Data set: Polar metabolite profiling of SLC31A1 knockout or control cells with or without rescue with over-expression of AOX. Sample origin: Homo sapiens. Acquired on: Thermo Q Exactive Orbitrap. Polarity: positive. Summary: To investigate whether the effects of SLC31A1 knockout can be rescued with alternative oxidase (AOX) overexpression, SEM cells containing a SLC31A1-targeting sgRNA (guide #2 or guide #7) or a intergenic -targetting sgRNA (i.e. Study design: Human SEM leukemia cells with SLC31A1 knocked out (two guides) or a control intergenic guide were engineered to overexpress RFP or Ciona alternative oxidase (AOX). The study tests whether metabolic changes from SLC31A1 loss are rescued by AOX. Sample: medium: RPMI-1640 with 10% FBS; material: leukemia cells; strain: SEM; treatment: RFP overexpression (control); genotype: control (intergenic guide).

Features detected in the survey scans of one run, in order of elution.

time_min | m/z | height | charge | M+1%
10.76 | 387.033 | 1.0e5 | - | -
10.76 | 447.074 | 1.0e5 | - | -
10.76 | 398.071 | 7.6e4 | - | -
10.76 | 464.101 | 7.6e4 | - | -
10.76 | 180.050 | 6.9e4 | - | -
10.76 | 358.133 | 6.2e4 | - | -
10.76 | 597.999 | 3.9e4 | - | -
10.76 | 291.070 | 3.4e4 | - | -
10.76 | 360.092 | 3.0e4 | - | -
10.79 | 348.091 | 7.6e4 | - | -
10.79 | 458.130 | 7.0e4 | - | -
10.79 | 746.095 | 5.5e4 | - | -
10.79 | 216.050 | 2.9e4 | - | -
10.81 | 809.006 | 1.8e5 | - | -
10.81 | 529.970 | 1.8e5 | 1 | 23
10.81 | 570.997 | 1.7e5 | 1 | 29
10.81 | 737.991 | 1.1e5 | - | -
10.81 | 391.043 | 8.6e4 | - | -
10.81 | 634.996 | 6.6e4 | - | -
10.81 | 589.008 | 4.8e4 | - | -
10.81 | 292.982 | 4.2e4 | - | -
10.81 | 171.186 | 4.2e4 | - | -
10.81 | 381.093 | 4.0e4 | - | -
10.81 | 253.032 | 3.8e4 | - | -
10.84 | 97.027 | 1.2e5 | - | -
10.84 | 286.076 | 6.0e4 | - | -
10.84 | 218.047 | 5.2e4 | - | -
10.84 | 464.975 | 4.6e4 | - | -
10.84 | 307.032 | 4.5e4 | - | -
10.84 | 461.358 | 4.4e4 | - | -
10.86 | 381.081 | 3.0e5 | - | -
10.86 | 97.028 | 2.5e5 | - | -
10.86 | 468.004 | 1.5e5 | 1 | 23
10.86 | 463.107 | 1.4e5 | - | -
10.86 | 399.103 | 9.9e4 | 1 | 37
10.86 | 830.990 | 8.4e4 | - | -
10.86 | 448.972 | 7.3e4 | - | -
10.86 | 826.034 | 5.8e4 | - | -
10.86 | 236.057 | 4.0e4 | - | -
10.86 | 113.035 | 4.0e4 | - | -
10.86 | 363.071 | 3.2e4 | - | -
10.89 | 463.071 | 3.3e5 | 1 | 20
10.89 | 480.098 | 1.1e5 | - | -
10.89 | 523.129 | 9.0e4 | - | -
10.89 | 310.076 | 7.6e4 | - | -
10.89 | 404.059 | 7.0e4 | - | -
10.89 | 321.081 | 6.4e4 | - | -
10.89 | 316.065 | 5.1e4 | - | -
10.89 | 337.019 | 4.3e4 | - | -
10.89 | 335.072 | 4.3e4 | - | -
10.89 | 227.066 | 3.4e4 | - | -
10.89 | 533.113 | 3.1e4 | - | -
10.91 | 485.053 | 1.1e5 | - | -
10.91 | 280.066 | 9.1e4 | - | -
10.91 | 442.964 | 6.2e4 | - | -
10.91 | 768.060 | 5.1e4 | - | -
10.91 | 538.084 | 4.0e4 | - | -
10.94 | 152.057 | 2.5e5 | - | -
10.94 | 199.033 | 1.9e5 | - | -
10.94 | 159.040 | 1.2e5 | - | -
10.94 | 292.066 | 6.7e4 | - | -
10.94 | 141.066 | 4.0e4 | - | -
10.94 | 445.977 | 3.9e4 | - | -
10.94 | 338.003 | 3.6e4 | - | -
10.94 | 175.181 | 3.5e4 | - | -
10.94 | 599.144 | 3.0e4 | - | -
10.96 | 370.096 | 1.4e5 | - | -
10.96 | 303.047 | 1.2e5 | - | -
10.96 | 386.047 | 1.1e5 | - | -
10.96 | 394.095 | 4.9e4 | - | -
10.96 | 434.091 | 4.6e4 | - | -
10.96 | 88.039 | 4.5e4 | - | -
10.96 | 538.141 | 4.3e4 | - | -
10.96 | 260.197 | 3.1e4 | - | -
10.96 | 572.143 | 2.9e4 | - | -
10.99 | 333.043 | 1.7e5 | - | -
10.99 | 319.113 | 8.6e4 | - | -
10.99 | 247.056 | 4.6e4 | - | -
10.99 | 152.071 | 3.5e4 | - | -
10.99 | 429.101 | 3.5e4 | - | -
10.99 | 130.086 | 3.1e4 | - | -
11.01 | 321.092 | 2.6e5 | - | -
11.01 | 524.124 | 2.0e5 | 1 | 23
11.01 | 231.097 | 1.6e5 | - | -
11.01 | 491.044 | 4.8e4 | - | -
11.01 | 204.087 | 3.2e4 | - | -
11.01 | 172.061 | 3.1e4 | - | -
11.01 | 473.090 | 2.9e4 | - | -
11.01 | 126.128 | 2.8e4 | - | -
11.04 | 475.068 | 2.4e5 | 1 | 18
11.04 | 375.052 | 9.6e4 | - | -
11.04 | 375.113 | 9.3e4 | - | -
11.04 | 498.145 | 8.2e4 | - | -
11.04 | 425.083 | 4.9e4 | - | -
11.04 | 464.138 | 4.2e4 | - | -
11.04 | 160.133 | 3.1e4 | - | -
11.04 | 371.314 | 3.1e4 | - | -
11.07 | 388.144 | 1.9e5 | - | -
11.07 | 435.075 | 1.3e5 | - | -
11.07 | 330.081 | 7.5e4 | - | -
11.07 | 503.102 | 7.2e4 | - | -
11.07 | 744.080 | 5.1e4 | - | -
11.07 | 462.992 | 4.0e4 | - | -
11.07 | 462.145 | 3.8e4 | - | -
11.07 | 444.378 | 3.3e4 | - | -
11.07 | 165.018 | 3.0e4 | - | -
11.07 | 592.171 | 2.5e4 | - | -
11.09 | 243.050 | 3.2e5 | - | -
11.09 | 381.042 | 2.3e5 | 1 | 15
11.09 | 325.076 | 2.1e5 | - | -
11.09 | 287.087 | 6.1e4 | - | -
11.09 | 463.089 | 5.1e4 | - | -
11.09 | 253.034 | 4.2e4 | - | -
11.09 | 223.024 | 3.4e4 | - | -
11.09 | 466.116 | 3.0e4 | - | -
11.09 | 125.023 | 2.5e4 | - | -
11.12 | 350.155 | 2.1e5 | - | -
11.12 | 452.102 | 9.0e4 | - | -
11.12 | 343.053 | 8.2e4 | - | -
11.12 | 363.150 | 4.7e4 | - | -
11.12 | 333.086 | 4.4e4 | - | -
11.12 | 263.087 | 4.0e4 | - | -
11.12 | 131.053 | 3.6e4 | - | -
11.12 | 158.045 | 3.5e4 | - | -
11.12 | 387.052 | 3.4e4 | - | -
11.12 | 172.116 | 3.2e4 | - | -
11.14 | 112.050 | 7.3e4 | - | -
11.14 | 457.058 | 3.8e4 | - | -
11.14 | 404.080 | 3.8e4 | - | -
11.14 | 372.091 | 3.3e4 | - | -
11.14 | 322.112 | 2.6e4 | - | -
11.14 | 217.107 | 2.6e4 | - | -
11.17 | 181.009 | 3.0e5 | - | -
11.17 | 252.993 | 2.3e5 | - | -
11.17 | 268.967 | 3.8e4 | - | -
11.19 | 288.071 | 1.1e5 | - | -
11.19 | 381.102 | 8.8e4 | - | -
11.19 | 412.107 | 7.7e4 | - | -
11.19 | 460.129 | 6.6e4 | - | -
11.19 | 467.020 | 6.1e4 | - | -
11.19 | 542.117 | 5.3e4 | - | -
11.19 | 463.991 | 3.5e4 | - | -
11.19 | 504.136 | 3.3e4 | - | -
11.19 | 311.179 | 3.0e4 | - | -
11.19 | 441.980 | 2.9e4 | - | -
11.19 | 598.141 | 2.8e4 | - | -
11.19 | 193.134 | 2.8e4 | - | -
11.19 | 561.104 | 2.8e4 | - | -
11.19 | 149.117 | 2.7e4 | - | -
11.19 | 284.197 | 2.5e4 | - | -
11.19 | 493.117 | 2.4e4 | - | -
11.22 | 426.006 | 2.8e5 | - | -
11.22 | 112.051 | 1.3e5 | - | -
11.22 | 359.038 | 1.0e5 | - | -
11.22 | 330.029 | 9.2e4 | - | -
11.22 | 445.110 | 7.3e4 | - | -
11.22 | 418.097 | 7.0e4 | - | -
11.22 | 560.123 | 5.1e4 | - | -
11.22 | 323.060 | 4.1e4 | - | -
11.22 | 98.096 | 3.5e4 | - | -
11.24 | 354.083 | 3.8e5 | 1 | 12
11.24 | 525.089 | 4.2e4 | - | -
11.24 | 382.096 | 3.2e4 | - | -
11.24 | 540.157 | 2.8e4 | - | -
11.27 | 353.086 | 8.6e4 | - | -
11.27 | 386.092 | 4.4e4 | - | -
11.27 | 428.101 | 4.2e4 | - | -
11.27 | 291.082 | 3.8e4 | - | -
11.27 | 157.170 | 3.4e4 | - | -
11.27 | 496.110 | 3.3e4 | - | -
11.29 | 450.066 | 5.6e4 | - | -
11.29 | 175.144 | 5.6e4 | - | -
11.29 | 103.058 | 2.8e4 | - | -
11.29 | 526.141 | 2.7e4 | - | -
11.32 | 746.095 | 1.4e5 | 1 | 32
11.32 | 485.090 | 5.4e4 | - | -
11.32 | 392.062 | 5.3e4 | - | -
11.32 | 432.054 | 4.5e4 | - | -
11.32 | 442.097 | 3.8e4 | - | -
11.32 | 489.127 | 3.7e4 | - | -
11.32 | 410.092 | 3.7e4 | - | -
11.35 | 645.127 | 1.3e5 | 1 | 30
11.35 | 427.099 | 1.3e5 | - | -
11.35 | 379.086 | 8.8e4 | - | -
11.35 | 303.032 | 6.6e4 | - | -
11.35 | 329.048 | 6.4e4 | - | -
11.35 | 444.078 | 5.8e4 | - | -
11.35 | 493.059 | 4.3e4 | - | -
11.35 | 395.080 | 4.2e4 | - | -
11.35 | 84.064 | 3.2e4 | - | -
11.35 | 443.080 | 3.0e4 | - | -
11.35 | 237.170 | 2.5e4 | - | -
11.37 | 477.084 | 2.8e5 | 1 | 20
11.37 | 364.098 | 2.4e5 | - | -
11.37 | 507.097 | 2.3e5 | 1 | 19
11.37 | 291.032 | 9.5e4 | - | -
11.37 | 521.113 | 8.5e4 | - | -
11.37 | 617.944 | 7.3e4 | - | -
11.37 | 171.029 | 7.2e4 | - | -
11.37 | 706.078 | 7.2e4 | - | -
11.37 | 417.064 | 6.4e4 | - | -
11.37 | 374.092 | 5.8e4 | - | -
11.37 | 298.076 | 3.6e4 | - | -
11.37 | 310.112 | 3.6e4 | - | -
11.37 | 498.109 | 3.4e4 | - | -
11.37 | 290.269 | 3.4e4 | - | -
11.37 | 393.065 | 3.3e4 | - | -
11.37 | 216.050 | 3.1e4 | - | -
11.40 | 242.642 | 3.4e5 | 2 | 22
11.40 | 358.097 | 2.5e5 | 1 | 11
11.40 | 328.087 | 1.9e5 | - | -
11.40 | 247.045 | 1.8e5 | - | -
11.40 | 143.154 | 9.1e4 | - | -
11.40 | 247.056 | 7.1e4 | - | -
11.40 | 446.094 | 6.0e4 | - | -
11.40 | 422.091 | 5.6e4 | - | -
11.40 | 193.009 | 4.9e4 | - | -
11.40 | 500.161 | 4.3e4 | - | -
11.40 | 462.054 | 4.1e4 | - | -
11.40 | 189.040 | 4.1e4 | - | -
11.40 | 233.027 | 3.8e4 | - | -
11.40 | 231.061 | 3.7e4 | - | -
11.40 | 386.128 | 3.7e4 | - | -
11.40 | 198.149 | 3.7e4 | - | -
11.40 | 494.113 | 3.3e4 | - | -
11.40 | 379.026 | 3.2e4 | - | -
11.40 | 432.075 | 2.8e4 | - | -
11.40 | 399.092 | 2.4e4 | - | -
11.42 | 443.051 | 3.0e5 | 1 | 26
11.42 | 165.051 | 1.2e5 | - | -
11.42 | 323.045 | 8.4e4 | - | -
11.42 | 225.072 | 8.2e4 | - | -
11.42 | 484.276 | 7.6e4 | - | -
11.42 | 190.035 | 7.2e4 | - | -
11.42 | 460.078 | 7.1e4 | - | -
11.42 | 319.076 | 6.8e4 | - | -
11.42 | 356.118 | 4.8e4 | - | -
11.42 | 229.034 | 4.7e4 | - | -
11.42 | 207.061 | 4.7e4 | - | -
11.42 | 194.030 | 4.6e4 | - | -
11.42 | 512.124 | 3.9e4 | - | -
11.42 | 126.055 | 3.6e4 | - | -
11.42 | 349.016 | 3.6e4 | - | -
11.42 | 228.975 | 3.0e4 | - | -
11.45 | 195.025 | 3.7e5 | - | -
11.45 | 236.052 | 2.5e5 | 1 | 14
11.45 | 363.053 | 1.6e5 | - | -
11.45 | 465.032 | 1.2e5 | 1 | 33
11.45 | 182.078 | 1.1e5 | - | -
11.45 | 486.125 | 8.6e4 | - | -
11.45 | 315.067 | 8.4e4 | - | -
11.45 | 165.068 | 8.2e4 | - | -
11.45 | 255.009 | 8.0e4 | - | -
11.45 | 238.038 | 7.7e4 | - | -
11.45 | 254.062 | 7.2e4 | - | -
11.45 | 706.221 | 6.8e4 | - | -
11.45 | 156.991 | 6.4e4 | - | -
11.45 | 200.041 | 6.0e4 | - | -
11.45 | 274.041 | 5.7e4 | - | -
11.45 | 197.023 | 5.1e4 | - | -
11.45 | 196.025 | 3.8e4 | - | -
11.45 | 456.096 | 3.6e4 | - | -
11.45 | 141.051 | 3.5e4 | - | -
11.45 | 257.006 | 3.2e4 | - | -
11.47 | 307.077 | 2.5e5 | - | -
11.47 | 213.035 | 9.2e4 | - | -
11.47 | 618.194 | 7.0e4 | - | -
11.47 | 82.014 | 6.6e4 | - | -
11.47 | 617.818 | 6.5e4 | 2 | 66
11.47 | 705.935 | 5.5e4 | - | -
11.47 | 270.002 | 4.7e4 | - | -
11.47 | 286.055 | 4.3e4 | - | -
11.47 | 207.109 | 3.5e4 | - | -
11.47 | 348.055 | 3.0e4 | - | -
11.47 | 150.055 | 2.9e4 | - | -
11.47 | 466.117 | 2.8e4 | - | -
11.47 | 198.017 | 2.7e4 | - | -
11.47 | 451.049 | 2.6e4 | - | -
11.50 | 180.087 | 2.7e5 | - | -
11.50 | 618.069 | 9.3e4 | - | -
11.50 | 445.096 | 9.3e4 | - | -
11.50 | 354.102 | 6.7e4 | - | -
11.50 | 117.114 | 4.9e4 | - | -
11.50 | 382.133 | 3.2e4 | - | -
11.50 | 160.133 | 3.1e4 | - | -
11.52 | 410.072 | 2.9e5 | 1 | 17
11.52 | 409.076 | 8.6e4 | - | -
11.52 | 706.364 | 4.9e4 | - | -
11.52 | 388.047 | 3.9e4 | - | -
11.52 | 379.047 | 2.9e4 | - | -
11.52 | 214.071 | 2.6e4 | - | -
11.55 | 203.150 | 2.5e5 | 1 | 11
11.55 | 427.086 | 1.7e5 | - | -
11.55 | 359.059 | 1.6e5 | - | -
11.55 | 174.998 | 1.3e5 | - | -
11.55 | 433.038 | 1.1e5 | - | -
11.55 | 211.019 | 8.5e4 | - | -
11.55 | 465.085 | 4.5e4 | - | -
11.55 | 592.170 | 3.4e4 | - | -
11.55 | 133.069 | 3.1e4 | - | -
11.55 | 143.082 | 3.1e4 | - | -
11.55 | 525.090 | 2.7e4 | - | -
11.55 | 212.165 | 2.6e4 | - | -
11.58 | 322.076 | 3.5e5 | 1 | 12
11.58 | 449.090 | 1.3e5 | - | -
11.58 | 495.096 | 1.1e5 | - | -
11.58 | 349.075 | 8.3e4 | - | -
11.58 | 590.087 | 7.7e4 | - | -
11.58 | 572.143 | 4.3e4 | - | -
11.58 | 432.042 | 3.2e4 | - | -
11.60 | 613.154 | 2.1e5 | 1 | 29
11.60 | 376.086 | 1.7e5 | 1 | 17
11.60 | 490.140 | 1.2e5 | - | -
11.60 | 404.117 | 5.9e4 | - | -
11.60 | 616.158 | 5.4e4 | - | -
11.60 | 259.093 | 3.9e4 | - | -
11.63 | 619.162 | 3.8e5 | 1 | 24
11.63 | 409.096 | 2.9e5 | - | -
11.63 | 454.096 | 1.1e5 | - | -
11.63 | 343.065 | 9.1e4 | - | -
11.63 | 392.091 | 3.6e4 | - | -
11.63 | 636.159 | 2.9e4 | - | -
11.65 | 245.077 | 1.0e5 | - | -
11.65 | 164.103 | 8.2e4 | - | -
11.65 | 641.145 | 4.3e4 | - | -
11.65 | 399.054 | 2.8e4 | - | -
11.65 | 274.056 | 2.5e4 | - | -
11.65 | 460.203 | 2.4e4 | - | -
11.68 | 411.112 | 3.4e5 | - | -
11.68 | 312.092 | 2.9e5 | - | -
11.68 | 263.087 | 2.7e5 | 1 | 10
11.68 | 249.072 | 1.6e5 | - | -
11.68 | 183.029 | 1.3e5 | - | -
11.68 | 142.939 | 5.3e4 | - | -
11.68 | 630.147 | 5.0e4 | - | -
11.68 | 475.107 | 4.5e4 | - | -
11.68 | 333.021 | 3.8e4 | - | -
11.70 | 340.123 | 1.6e5 | - | -
11.70 | 277.055 | 1.1e5 | - | -
11.70 | 532.132 | 1.0e5 | - | -
11.70 | 332.974 | 2.8e4 | - | -
11.70 | 533.114 | 2.7e4 | - | -
11.70 | 222.113 | 2.6e4 | - | -
11.73 | 486.108 | 1.9e5 | 1 | 20
11.73 | 97.028 | 5.1e4 | - | -
11.73 | 215.081 | 4.7e4 | - | -
11.73 | 284.197 | 3.8e4 | - | -
11.73 | 442.098 | 2.9e4 | - | -
11.75 | 384.076 | 3.7e5 | 1 | 13
11.75 | 321.092 | 2.6e5 | - | -
11.75 | 296.097 | 1.6e5 | - | -
11.75 | 430.089 | 1.4e5 | - | -
11.75 | 257.077 | 1.3e5 | - | -
11.75 | 302.050 | 6.3e4 | - | -
11.75 | 491.064 | 6.2e4 | - | -
11.75 | 370.077 | 6.2e4 | - | -
11.75 | 397.097 | 4.5e4 | - | -
11.75 | 412.116 | 4.4e4 | - | -
11.75 | 367.094 | 3.4e4 | - | -
11.75 | 129.066 | 3.4e4 | - | -
11.75 | 166.086 | 3.0e4 | - | -
11.75 | 530.116 | 2.9e4 | - | -
11.75 | 149.071 | 2.9e4 | - | -
11.75 | 159.149 | 2.7e4 | - | -
11.75 | 207.124 | 2.5e4 | - | -
11.75 | 127.050 | 2.4e4 | - | -
11.78 | 484.975 | 3.0e5 | - | -
11.78 | 547.973 | 1.3e5 | 1 | 24
11.78 | 389.032 | 1.1e5 | - | -
11.78 | 516.119 | 7.7e4 | - | -
11.78 | 506.942 | 6.8e4 | - | -
11.78 | 514.121 | 5.2e4 | - | -
11.78 | 280.066 | 4.9e4 | - | -
11.78 | 510.144 | 3.6e4 | - | -
11.78 | 372.034 | 3.4e4 | - | -
11.78 | 481.986 | 3.2e4 | - | -
11.78 | 531.135 | 3.1e4 | - | -
11.78 | 313.096 | 2.9e4 | - | -
11.81 | 466.012 | 3.2e5 | 1 | 10
11.81 | 152.056 | 3.1e5 | - | -
11.81 | 356.081 | 2.8e5 | - | -
11.81 | 502.002 | 2.7e5 | - | -
11.81 | 455.102 | 1.2e5 | - | -
11.81 | 507.026 | 7.5e4 | - | -
11.81 | 427.107 | 6.5e4 | - | -
11.81 | 506.958 | 4.8e4 | - | -
11.81 | 522.009 | 4.7e4 | - | -
11.81 | 425.092 | 4.1e4 | - | -
11.81 | 887.050 | 3.9e4 | - | -
11.81 | 503.998 | 3.5e4 | - | -
11.81 | 536.125 | 3.0e4 | - | -
11.83 | 523.972 | 3.9e4 | - | -
11.83 | 176.995 | 3.0e4 | - | -
11.83 | 680.473 | 2.7e4 | - | -
11.86 | 262.050 | 1.9e5 | - | -
11.86 | 370.096 | 1.3e5 | - | -
11.86 | 993.301 | 7.8e4 | - | -
11.86 | 310.008 | 5.6e4 | - | -
11.86 | 172.116 | 3.6e4 | - | -
11.86 | 188.129 | 2.9e4 | - | -
